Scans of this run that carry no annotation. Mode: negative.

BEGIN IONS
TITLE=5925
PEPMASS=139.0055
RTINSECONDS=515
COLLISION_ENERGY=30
94.9407 67
96.9585 999
132.8694 66
139.0052 286
END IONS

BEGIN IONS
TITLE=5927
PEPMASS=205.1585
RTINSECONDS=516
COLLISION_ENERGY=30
162.8917 24
172.9884 13
203.1734 15
205.1585 999
END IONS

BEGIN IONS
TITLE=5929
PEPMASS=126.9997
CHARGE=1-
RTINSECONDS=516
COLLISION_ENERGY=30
91.4405 909
94.4247 860
121.5207 999
END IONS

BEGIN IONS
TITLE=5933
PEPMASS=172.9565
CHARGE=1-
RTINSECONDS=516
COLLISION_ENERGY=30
154.9458 999
172.9565 201
END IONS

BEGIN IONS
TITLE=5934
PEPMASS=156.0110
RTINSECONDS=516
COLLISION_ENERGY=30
78.9718 18
79.9797 16
92.0490 480
156.0110 999
END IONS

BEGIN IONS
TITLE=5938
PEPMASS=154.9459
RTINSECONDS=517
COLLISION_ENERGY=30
72.9917 118
92.0485 17
133.0417 17
154.9458 999
END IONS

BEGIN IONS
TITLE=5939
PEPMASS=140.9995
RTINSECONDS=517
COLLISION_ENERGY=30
130.6166 999
END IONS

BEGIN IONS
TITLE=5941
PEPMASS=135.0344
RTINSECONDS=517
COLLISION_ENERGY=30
81.7590 999
101.6178 996
END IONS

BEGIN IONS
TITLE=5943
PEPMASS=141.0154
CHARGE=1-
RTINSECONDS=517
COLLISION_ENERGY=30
75.8955 850
98.9255 871
102.9985 999
105.0890 796
114.9164 707
119.1490 859
120.8367 740
121.0107 781
123.8298 810
124.9959 709
132.0461 803
132.9747 849
135.9708 923
END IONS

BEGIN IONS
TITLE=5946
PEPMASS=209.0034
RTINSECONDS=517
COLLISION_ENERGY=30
80.9892 48
84.9894 48
126.9997 999
141.0161 227
END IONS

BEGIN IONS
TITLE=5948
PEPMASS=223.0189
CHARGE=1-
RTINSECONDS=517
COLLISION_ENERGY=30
141.0154 999
END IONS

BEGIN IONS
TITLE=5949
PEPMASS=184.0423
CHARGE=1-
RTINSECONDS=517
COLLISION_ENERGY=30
76.9684 58
94.1081 9
94.9789 18
127.0834 9
166.0312 103
182.0265 11
184.0422 999
END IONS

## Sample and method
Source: Homo sapiens
Acquired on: Thermo Q Exactive Plus Orbitrap
Preparation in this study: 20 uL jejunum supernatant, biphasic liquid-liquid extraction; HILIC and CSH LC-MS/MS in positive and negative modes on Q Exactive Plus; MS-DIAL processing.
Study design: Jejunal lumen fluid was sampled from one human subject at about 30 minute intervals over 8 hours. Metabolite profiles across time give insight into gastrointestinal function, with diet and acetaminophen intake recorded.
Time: time point 2
Method: CSH, negative mode
Material: jejunum lumen supernatant
Run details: factor: Time point 2
Study: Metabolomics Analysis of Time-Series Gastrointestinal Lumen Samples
